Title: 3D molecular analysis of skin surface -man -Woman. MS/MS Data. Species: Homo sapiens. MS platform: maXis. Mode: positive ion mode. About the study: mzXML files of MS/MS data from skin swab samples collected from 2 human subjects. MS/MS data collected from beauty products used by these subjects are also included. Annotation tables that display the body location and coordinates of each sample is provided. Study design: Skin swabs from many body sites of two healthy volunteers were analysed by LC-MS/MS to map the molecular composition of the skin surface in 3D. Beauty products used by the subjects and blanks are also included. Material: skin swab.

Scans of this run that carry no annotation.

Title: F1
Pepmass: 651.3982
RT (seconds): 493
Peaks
[136.007,28]
[226.960,30]
[253.143,32]
[336.246,37]
[343.338,34]
[403.712,41]
[649.401,30]
[649.442,40]
[649.463,52]
[651.407,100]

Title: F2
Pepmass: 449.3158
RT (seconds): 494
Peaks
[173.128,41]
[260.177,41]
[286.212,49]
[303.230,49]
[319.062,39]
[361.764,40]
[381.299,73]
[447.199,39]
[447.311,100]
[447.364,47]

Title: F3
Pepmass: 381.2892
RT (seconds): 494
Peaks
[198.156,6]
[294.938,8]
[326.281,3]
[369.340,14]
[377.982,7]
[379.341,15]
[381.295,100]

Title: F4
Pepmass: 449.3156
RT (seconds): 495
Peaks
[184.113,68]
[228.946,71]
[245.192,98]
[315.163,71]
[337.349,73]
[344.345,71]
[381.300,100]
[409.717,90]
[434.727,87]
[447.327,81]

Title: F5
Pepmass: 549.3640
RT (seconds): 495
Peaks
[263.178,39]
[291.162,44]
[306.928,35]
[321.056,40]
[376.423,47]
[536.644,37]
[537.003,41]
[538.499,52]
[544.687,46]
[547.378,100]

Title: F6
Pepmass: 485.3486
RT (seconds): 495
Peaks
[131.089,57]
[160.836,44]
[206.127,57]
[267.184,54]
[324.801,47]
[336.100,68]
[481.679,66]
[482.103,51]
[482.317,50]
[483.373,100]

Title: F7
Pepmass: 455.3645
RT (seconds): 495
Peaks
[132.992,28]
[135.112,35]
[173.131,31]
[311.292,30]
[313.269,33]
[314.280,28]
[421.451,31]
[453.312,30]
[453.347,40]
[455.362,100]

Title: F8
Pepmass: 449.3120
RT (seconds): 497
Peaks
[216.091,73]
[243.943,61]
[305.959,70]
[313.240,57]
[368.209,59]
[382.032,61]
[415.258,51]
[429.357,51]
[447.296,100]
[447.337,73]

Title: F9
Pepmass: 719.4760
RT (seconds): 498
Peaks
[165.054,71]
[208.266,73]
[233.081,70]
[468.749,70]
[514.866,71]
[556.456,100]
[607.458,71]
[674.469,70]
[715.505,68]
[717.469,94]

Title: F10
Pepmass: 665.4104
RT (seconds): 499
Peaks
[211.097,49]
[211.149,53]
[229.138,48]
[282.178,55]
[362.919,51]
[366.130,49]
[498.892,55]
[663.404,100]
[663.428,100]
[663.439,56]

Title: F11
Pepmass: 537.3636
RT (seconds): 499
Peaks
[281.163,22]
[300.225,16]
[333.009,16]
[477.286,19]
[521.382,18]
[534.364,19]
[535.352,17]
[535.404,15]
[535.489,17]
[537.370,100]

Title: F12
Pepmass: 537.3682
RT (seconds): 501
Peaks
[77.074,19]
[125.011,13]
[223.105,17]
[265.261,17]
[271.128,14]
[332.951,13]
[495.347,13]
[532.686,17]
[534.364,15]
[537.375,100]

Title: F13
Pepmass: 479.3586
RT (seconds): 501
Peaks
[147.130,67]
[226.968,75]
[348.334,55]
[383.204,51]
[387.365,51]
[421.373,57]
[426.290,70]
[445.168,69]
[465.390,63]
[477.337,100]

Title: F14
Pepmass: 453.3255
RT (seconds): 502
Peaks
[129.066,40]
[175.074,49]
[197.075,47]
[265.242,61]
[271.200,43]
[275.210,49]
[279.267,44]
[320.852,48]
[415.420,52]
[451.336,100]

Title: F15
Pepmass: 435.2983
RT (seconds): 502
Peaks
[124.124,70]
[164.985,100]
[179.071,74]
[184.927,76]
[199.986,87]
[297.252,72]
[365.129,78]
[366.153,76]
[415.332,70]
[433.308,85]

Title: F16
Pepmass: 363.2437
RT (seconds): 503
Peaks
[108.081,52]
[110.056,42]
[158.966,71]
[211.016,52]
[226.957,100]
[227.971,48]
[250.188,41]
[251.125,98]
[361.169,52]
[361.260,69]

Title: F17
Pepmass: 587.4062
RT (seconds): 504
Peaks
[121.068,82]
[137.134,100]
[158.961,86]
[164.173,73]
[178.076,73]
[305.138,92]
[365.137,80]
[380.897,90]
[457.365,78]
[521.354,76]

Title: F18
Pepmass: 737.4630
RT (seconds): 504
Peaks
[107.082,49]
[169.088,50]
[211.103,49]
[270.087,48]
[399.301,47]
[675.390,49]
[735.448,84]
[735.470,100]
[735.489,90]
[735.553,92]

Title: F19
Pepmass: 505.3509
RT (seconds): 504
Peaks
[147.041,49]
[198.955,28]
[205.085,32]
[205.159,30]
[320.867,25]
[388.837,30]
[413.674,32]
[489.354,27]
[503.341,34]
[505.352,100]

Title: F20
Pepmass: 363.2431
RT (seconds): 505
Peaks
[158.961,44]
[201.860,25]
[212.041,25]
[226.953,100]
[240.996,28]
[251.090,24]
[251.121,25]
[281.303,24]
[307.054,27]
[316.745,25]

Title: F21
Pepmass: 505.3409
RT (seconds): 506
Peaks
[133.100,37]
[195.099,34]
[269.865,36]
[301.921,35]
[327.299,40]
[331.340,34]
[380.179,44]
[431.290,34]
[502.701,38]
[503.353,100]

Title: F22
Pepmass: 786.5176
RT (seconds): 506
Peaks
[96.091,79]
[226.946,89]
[263.207,75]
[307.145,78]
[401.224,100]
[505.364,83]
[714.907,79]
[723.397,84]
[732.210,81]
[783.503,97]

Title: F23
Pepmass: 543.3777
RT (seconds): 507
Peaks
[169.067,15]
[214.167,12]
[237.922,14]
[353.307,14]
[433.209,14]
[502.375,12]
[523.401,18]
[541.332,14]
[541.441,14]
[543.384,100]

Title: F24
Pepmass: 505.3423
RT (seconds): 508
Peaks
[95.050,8]
[133.088,11]
[137.086,9]
[208.000,9]
[340.353,8]
[389.809,8]
[502.348,9]
[503.337,15]
[503.384,9]
[505.349,100]

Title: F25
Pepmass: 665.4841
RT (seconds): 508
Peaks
[159.113,28]
[220.104,24]
[226.953,31]
[283.273,46]
[391.205,25]
[413.225,24]
[425.345,26]
[646.477,23]
[663.435,50]
[665.494,100]

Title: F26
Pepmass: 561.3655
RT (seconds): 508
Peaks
[190.103,80]
[218.924,76]
[435.881,64]
[492.485,68]
[493.356,63]
[541.408,61]
[559.126,68]
[559.387,100]
[559.434,63]
[559.442,90]

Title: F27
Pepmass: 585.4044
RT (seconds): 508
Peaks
[105.067,49]
[235.170,53]
[259.135,46]
[291.193,47]
[313.265,47]
[314.280,51]
[379.930,46]
[565.498,51]
[583.384,51]
[585.398,100]

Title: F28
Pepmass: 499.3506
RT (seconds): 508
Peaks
[209.034,51]
[319.275,56]
[362.929,100]
[363.930,84]
[430.905,61]
[459.331,62]
[469.448,51]
[483.332,57]
[492.167,54]
[497.349,52]

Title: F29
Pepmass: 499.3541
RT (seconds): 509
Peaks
[158.967,100]
[186.074,49]
[219.136,60]
[226.950,63]
[227.013,52]
[353.367,69]
[362.928,85]
[459.329,82]
[479.384,55]
[497.321,49]

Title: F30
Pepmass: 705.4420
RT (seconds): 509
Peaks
[125.097,72]
[155.115,59]
[263.113,64]
[274.957,62]
[362.909,88]
[430.909,100]
[491.430,72]
[498.907,69]
[702.994,63]
[703.514,75]

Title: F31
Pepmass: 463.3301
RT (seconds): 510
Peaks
[226.950,62]
[374.838,60]
[407.363,57]
[423.324,99]
[443.360,70]
[445.370,94]
[448.386,62]
[460.319,100]
[461.320,63]
[461.351,77]

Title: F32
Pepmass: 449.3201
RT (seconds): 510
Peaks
[175.119,13]
[211.117,11]
[259.027,15]
[273.250,13]
[309.216,15]
[412.348,11]
[427.989,11]
[439.316,14]
[447.298,21]
[449.321,100]

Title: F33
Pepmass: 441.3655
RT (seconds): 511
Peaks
[109.106,73]
[159.120,79]
[189.168,96]
[203.143,91]
[203.182,84]
[223.965,100]
[327.212,75]
[333.190,77]
[421.385,84]
[439.319,98]

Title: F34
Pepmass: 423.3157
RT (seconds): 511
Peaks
[107.086,62]
[163.147,78]
[173.134,94]
[228.979,75]
[281.740,86]
[306.175,68]
[354.277,63]
[364.088,68]
[385.439,65]
[410.958,100]

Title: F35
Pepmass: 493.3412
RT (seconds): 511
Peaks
[209.123,26]
[282.275,17]
[379.310,20]
[381.312,19]
[445.382,25]
[490.315,17]
[490.362,14]
[491.328,12]
[491.372,18]
[493.345,100]

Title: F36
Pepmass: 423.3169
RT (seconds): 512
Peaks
[95.050,11]
[109.106,12]
[173.191,11]
[180.988,14]
[229.199,12]
[343.201,12]
[421.203,13]
[421.320,12]
[421.387,13]
[423.322,100]

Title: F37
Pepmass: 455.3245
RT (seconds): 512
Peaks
[123.113,70]
[160.098,59]
[226.938,38]
[319.894,45]
[320.849,47]
[387.245,100]
[396.355,70]
[413.254,62]
[449.352,48]
[453.337,64]

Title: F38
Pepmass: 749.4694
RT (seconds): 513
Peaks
[205.085,41]
[226.956,54]
[392.265,38]
[411.374,41]
[455.236,37]
[467.230,34]
[543.174,34]
[566.193,34]
[725.493,36]
[747.468,100]

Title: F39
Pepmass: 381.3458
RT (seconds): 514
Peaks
[101.020,76]
[106.069,92]
[133.123,84]
[144.096,100]
[179.183,78]
[203.197,80]
[243.940,88]
[255.228,88]
[311.278,76]
[379.329,82]

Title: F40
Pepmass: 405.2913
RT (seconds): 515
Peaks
[149.058,64]
[197.042,100]
[268.963,60]
[269.234,70]
[321.038,64]
[337.108,66]
[358.300,92]
[365.311,64]
[398.358,60]
[403.317,98]

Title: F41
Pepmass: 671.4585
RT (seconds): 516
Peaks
[227.128,100]
[397.216,78]
[415.225,44]
[417.231,38]
[483.369,54]
[484.367,53]
[653.456,69]
[654.445,33]
[669.442,33]
[669.520,41]

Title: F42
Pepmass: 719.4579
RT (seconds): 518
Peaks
[226.956,30]
[230.149,30]
[272.188,32]
[339.109,34]
[376.222,30]
[524.367,30]
[716.438,67]
[717.446,39]
[717.529,54]
[719.461,100]

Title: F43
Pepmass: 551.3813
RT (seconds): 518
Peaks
[119.087,15]
[133.100,14]
[137.081,19]
[163.114,15]
[163.142,14]
[366.145,16]
[407.314,28]
[549.376,50]
[549.438,33]
[551.389,100]

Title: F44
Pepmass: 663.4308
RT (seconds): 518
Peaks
[227.136,65]
[267.070,53]
[313.286,60]
[347.165,56]
[407.243,56]
[418.379,78]
[456.838,56]
[526.379,53]
[544.445,53]
[661.483,100]

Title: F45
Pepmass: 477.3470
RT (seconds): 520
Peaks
[147.118,39]
[216.923,32]
[278.044,33]
[303.229,41]
[365.083,37]
[429.914,32]
[431.293,32]
[457.378,36]
[461.354,38]
[475.326,100]

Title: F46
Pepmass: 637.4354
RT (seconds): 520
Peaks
[125.100,18]
[147.120,16]
[178.983,15]
[197.120,15]
[226.954,32]
[362.934,16]
[430.917,22]
[494.332,20]
[599.411,16]
[637.443,100]

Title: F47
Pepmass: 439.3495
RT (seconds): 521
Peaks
[105.065,16]
[107.082,16]
[137.127,14]
[140.002,15]
[274.237,15]
[275.267,12]
[287.236,12]
[395.231,14]
[420.213,12]
[439.354,100]

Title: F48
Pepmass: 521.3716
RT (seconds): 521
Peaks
[182.109,10]
[436.946,10]
[451.338,14]
[453.374,12]
[501.407,12]
[514.388,11]
[517.829,14]
[519.361,27]
[519.415,14]
[521.379,100]

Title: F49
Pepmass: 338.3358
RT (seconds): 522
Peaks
[106.100,76]
[126.139,67]
[135.114,95]
[145.061,64]
[151.966,79]
[221.230,90]
[240.119,79]
[265.255,100]
[306.876,88]
[321.315,79]

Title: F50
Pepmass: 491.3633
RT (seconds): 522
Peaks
[215.840,70]
[235.127,47]
[284.792,55]
[324.854,51]
[337.231,58]
[350.201,49]
[383.305,48]
[488.829,58]
[489.339,100]
[489.379,71]

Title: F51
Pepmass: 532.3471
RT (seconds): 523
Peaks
[195.063,20]
[247.093,21]
[303.028,18]
[423.352,18]
[489.292,18]
[512.408,17]
[515.323,18]
[529.388,17]
[530.602,24]
[532.350,100]

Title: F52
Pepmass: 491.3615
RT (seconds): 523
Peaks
[160.151,17]
[174.990,16]
[233.105,18]
[235.137,21]
[263.139,17]
[474.758,19]
[488.334,19]
[488.839,17]
[489.343,19]
[491.367,100]

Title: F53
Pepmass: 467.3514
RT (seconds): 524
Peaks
[150.103,61]
[201.173,58]
[233.203,77]
[317.170,55]
[321.248,81]
[432.878,65]
[464.326,55]
[464.386,47]
[464.420,27]
[465.354,100]

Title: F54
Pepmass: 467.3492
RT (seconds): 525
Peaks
[109.065,14]
[188.239,14]
[267.269,9]
[395.409,9]
[402.278,12]
[411.328,11]
[438.224,11]
[465.334,25]
[465.364,31]
[467.355,100]

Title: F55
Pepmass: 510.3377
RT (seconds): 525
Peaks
[211.132,33]
[370.654,34]
[403.296,41]
[499.845,39]
[503.335,37]
[507.380,85]
[507.882,37]
[508.277,41]
[508.371,42]
[510.343,100]

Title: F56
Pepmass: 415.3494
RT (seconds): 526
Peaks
[95.085,61]
[135.119,86]
[146.101,54]
[157.102,66]
[201.165,57]
[255.101,66]
[273.964,55]
[289.338,82]
[377.231,100]
[413.267,64]

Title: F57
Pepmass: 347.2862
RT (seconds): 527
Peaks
[230.233,20]
[231.074,15]
[235.128,25]
[237.158,5]
[261.138,27]
[283.873,17]
[304.235,15]
[306.123,16]
[347.291,100]

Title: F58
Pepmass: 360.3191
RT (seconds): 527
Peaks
[137.167,76]
[149.138,98]
[158.965,88]
[226.952,61]
[257.241,100]
[305.159,61]
[319.172,65]
[326.331,37]

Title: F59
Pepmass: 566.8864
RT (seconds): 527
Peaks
[153.161,33]
[158.965,80]
[226.945,100]
[269.963,46]
[362.920,65]
[395.393,40]
[430.914,88]
[498.906,55]
[525.226,43]
[536.851,33]

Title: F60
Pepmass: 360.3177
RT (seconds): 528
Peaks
[158.968,20]
[193.233,10]
[226.951,13]
[342.316,9]
[360.321,100]

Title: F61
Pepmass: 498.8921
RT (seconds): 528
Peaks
[226.950,100]
[227.016,21]
[294.944,30]
[322.262,21]
[362.913,24]
[362.928,21]
[412.327,25]
[413.289,25]
[462.337,26]
[497.366,25]

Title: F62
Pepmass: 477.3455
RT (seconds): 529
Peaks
[151.072,49]
[239.149,64]
[255.126,58]
[263.120,82]
[339.758,51]
[353.307,58]
[380.924,58]
[413.265,100]
[444.781,62]
[475.331,63]

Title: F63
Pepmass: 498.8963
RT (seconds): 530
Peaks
[163.078,14]
[226.952,100]
[232.134,20]
[294.942,13]
[363.936,13]
[402.860,13]
[431.306,14]
[439.233,12]
[461.401,19]
[483.353,22]

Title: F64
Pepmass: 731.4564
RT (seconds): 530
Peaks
[144.987,20]
[158.966,20]
[337.118,17]
[338.113,29]
[384.323,18]
[505.328,16]
[648.492,18]
[728.504,41]
[729.025,17]
[731.467,100]

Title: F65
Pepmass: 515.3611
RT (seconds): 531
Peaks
[148.863,22]
[172.853,24]
[233.118,28]
[237.122,22]
[260.142,28]
[307.197,29]
[450.323,20]
[495.391,26]
[513.358,24]
[515.365,100]

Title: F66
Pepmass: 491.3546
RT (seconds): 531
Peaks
[233.114,42]
[235.135,72]
[349.315,40]
[393.345,41]
[431.314,40]
[435.188,47]
[449.318,40]
[453.364,41]
[453.398,41]
[489.354,100]

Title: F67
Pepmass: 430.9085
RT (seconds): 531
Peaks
[158.959,20]
[161.134,20]
[210.069,23]
[226.953,100]
[295.296,21]
[331.228,24]
[348.925,20]
[363.930,22]
[428.373,23]
[429.371,33]

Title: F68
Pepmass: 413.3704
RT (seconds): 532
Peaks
[131.094,40]
[149.133,32]
[163.149,32]
[165.128,31]
[184.043,34]
[202.174,35]
[350.019,38]
[395.365,100]
[411.308,34]
[411.364,46]

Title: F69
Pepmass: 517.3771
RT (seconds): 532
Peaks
[165.878,40]
[226.952,50]
[233.115,100]
[243.937,38]
[352.264,42]
[379.306,42]
[446.269,51]
[497.431,41]
[514.992,44]
[515.365,53]

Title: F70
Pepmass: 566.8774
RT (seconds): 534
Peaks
[158.962,29]
[179.116,21]
[226.954,22]
[228.206,16]
[315.393,16]
[430.915,100]
[520.492,18]
[551.542,18]
[563.391,17]
[563.434,17]

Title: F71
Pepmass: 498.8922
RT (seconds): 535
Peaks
[158.961,25]
[161.026,34]
[216.973,31]
[226.950,100]
[244.945,28]
[325.321,21]
[333.732,24]
[386.843,21]
[395.214,22]
[430.919,26]

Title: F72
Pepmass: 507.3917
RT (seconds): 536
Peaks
[223.134,32]
[289.179,24]
[306.896,28]
[493.390,27]
[504.402,33]
[505.242,34]
[505.344,37]
[505.393,25]
[505.444,29]
[507.398,100]

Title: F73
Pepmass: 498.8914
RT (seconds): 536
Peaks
[180.180,24]
[214.074,37]
[226.952,100]
[227.956,27]
[320.877,24]
[342.305,24]
[362.918,38]
[496.352,31]
[496.831,31]
[497.302,28]

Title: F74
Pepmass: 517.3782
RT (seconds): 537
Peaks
[143.083,10]
[243.129,10]
[261.153,17]
[299.305,9]
[337.111,9]
[362.930,12]
[366.183,9]
[515.356,17]
[515.388,15]
[517.382,100]

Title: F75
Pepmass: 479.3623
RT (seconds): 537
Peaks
[189.842,36]
[193.122,67]
[209.115,39]
[277.185,44]
[343.175,53]
[459.351,52]
[475.287,44]
[476.333,71]
[477.290,61]
[477.355,100]

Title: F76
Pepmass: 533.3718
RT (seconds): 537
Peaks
[226.954,7]
[283.270,6]
[395.797,4]
[405.289,4]
[460.718,4]
[489.825,5]
[494.360,4]
[512.999,5]
[531.291,7]
[533.380,100]

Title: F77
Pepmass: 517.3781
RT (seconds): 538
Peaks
[133.102,15]
[155.076,13]
[235.134,16]
[300.342,12]
[344.759,12]
[494.940,15]
[514.980,13]
[515.458,12]
[515.509,19]
[517.385,100]

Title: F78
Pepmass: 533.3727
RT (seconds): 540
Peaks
[153.962,51]
[293.104,59]
[298.303,49]
[383.917,56]
[387.313,52]
[394.305,51]
[396.284,53]
[463.365,57]
[524.052,58]
[531.362,100]

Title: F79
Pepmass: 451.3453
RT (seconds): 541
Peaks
[257.960,20]
[259.026,17]
[350.805,20]
[374.930,17]
[413.281,17]
[425.087,17]
[436.388,19]
[449.204,19]
[449.346,18]
[451.351,100]

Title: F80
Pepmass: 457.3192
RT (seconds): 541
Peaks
[201.088,13]
[252.877,11]
[297.098,10]
[407.375,9]
[413.265,11]
[415.271,10]
[416.281,15]
[437.362,11]
[455.332,20]
[457.321,100]

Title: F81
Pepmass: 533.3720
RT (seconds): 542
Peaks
[260.787,4]
[346.231,4]
[368.403,4]
[370.323,5]
[450.479,4]
[461.653,4]
[514.022,4]
[530.373,7]
[531.384,11]
[533.379,100]

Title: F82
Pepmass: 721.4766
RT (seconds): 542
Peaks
[211.102,32]
[401.228,28]
[471.265,31]
[589.415,34]
[605.439,34]
[619.457,32]
[704.714,39]
[706.689,37]
[719.487,41]
[721.486,100]

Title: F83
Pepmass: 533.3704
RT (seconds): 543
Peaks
[80.978,48]
[349.293,49]
[376.690,48]
[473.349,58]
[495.413,53]
[499.203,54]
[530.391,58]
[531.350,100]
[531.356,51]
[531.712,68]

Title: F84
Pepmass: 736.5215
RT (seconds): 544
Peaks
[81.012,26]
[242.922,29]
[317.350,27]
[363.211,26]
[397.220,26]
[460.880,32]
[588.410,28]
[661.333,23]
[733.475,26]
[736.530,100]

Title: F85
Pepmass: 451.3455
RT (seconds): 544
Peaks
[134.996,94]
[178.986,92]
[285.263,39]
[337.839,88]
[351.137,90]
[353.835,78]
[367.167,86]
[381.301,100]
[387.447,63]
[449.381,57]

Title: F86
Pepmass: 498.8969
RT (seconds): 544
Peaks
[158.969,22]
[226.953,100]
[362.925,53]
[364.929,28]
[365.122,21]
[375.273,24]
[383.028,21]
[430.892,37]
[430.939,33]
[497.315,21]

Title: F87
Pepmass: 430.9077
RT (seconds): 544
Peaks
[93.081,17]
[108.888,14]
[109.102,14]
[147.084,15]
[211.155,13]
[226.954,75]
[226.990,19]
[227.960,14]
[429.302,19]
[429.375,100]

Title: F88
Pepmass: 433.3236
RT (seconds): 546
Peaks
[164.985,23]
[226.954,100]
[227.950,24]
[262.994,26]
[294.965,21]
[320.864,22]
[365.126,21]
[395.370,25]
[431.314,21]
[433.326,97]

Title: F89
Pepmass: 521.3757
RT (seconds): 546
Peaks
[184.887,86]
[279.104,74]
[329.244,77]
[330.233,70]
[397.225,72]
[408.843,81]
[459.339,79]
[475.318,75]
[483.376,77]
[519.362,100]

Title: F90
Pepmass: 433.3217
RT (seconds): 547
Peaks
[135.830,17]
[150.058,18]
[158.962,44]
[159.112,17]
[192.926,17]
[226.172,18]
[226.951,100]
[227.953,30]
[227.989,18]
[428.883,17]

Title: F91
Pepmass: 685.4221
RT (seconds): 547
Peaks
[147.036,25]
[147.123,31]
[319.147,26]
[373.179,31]
[377.232,29]
[401.240,26]
[683.075,35]
[683.451,26]
[683.515,42]
[685.432,100]

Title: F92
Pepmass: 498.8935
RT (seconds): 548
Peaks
[197.119,20]
[226.951,100]
[362.696,22]
[362.929,56]
[430.917,28]
[440.377,20]
[441.308,19]
[496.273,20]
[496.823,27]
[497.316,18]

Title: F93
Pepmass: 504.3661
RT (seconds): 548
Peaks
[96.938,55]
[216.935,56]
[219.097,64]
[440.322,63]
[456.838,78]
[501.337,64]
[502.349,57]
[502.374,72]
[502.692,83]
[504.374,100]

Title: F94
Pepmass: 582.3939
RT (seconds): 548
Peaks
[162.971,14]
[214.153,14]
[295.204,15]
[314.266,13]
[535.542,13]
[544.854,14]
[579.416,29]
[580.168,13]
[580.415,20]
[582.402,100]

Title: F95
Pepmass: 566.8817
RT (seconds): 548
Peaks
[135.089,40]
[158.963,49]
[226.950,85]
[259.170,39]
[285.105,39]
[355.815,38]
[430.913,100]
[498.903,42]
[564.366,61]
[564.382,53]

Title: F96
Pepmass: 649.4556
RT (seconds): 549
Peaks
[214.054,57]
[245.154,51]
[337.111,51]
[338.113,59]
[361.249,56]
[399.229,52]
[646.479,60]
[647.407,100]
[647.443,95]
[647.495,100]

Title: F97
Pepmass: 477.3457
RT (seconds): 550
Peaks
[166.091,80]
[235.137,100]
[411.721,91]
[432.833,72]
[434.358,76]
[435.354,80]
[453.335,69]
[466.726,85]
[475.279,65]
[475.321,69]

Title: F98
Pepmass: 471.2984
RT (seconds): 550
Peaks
[202.924,70]
[226.953,72]
[249.178,79]
[265.959,70]
[270.984,84]
[320.860,82]
[352.317,74]
[357.275,70]
[468.391,82]
[469.392,100]

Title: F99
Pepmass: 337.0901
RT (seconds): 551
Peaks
[95.087,35]
[111.117,29]
[200.953,45]
[291.890,33]
[312.054,45]
[319.304,36]
[321.312,100]
[322.316,28]
[331.826,24]
[334.412,32]

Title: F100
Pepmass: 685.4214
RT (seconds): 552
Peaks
[215.022,52]
[311.295,52]
[314.210,54]
[320.147,57]
[384.257,63]
[401.239,100]
[430.087,55]
[482.929,55]
[585.469,64]
[682.797,54]
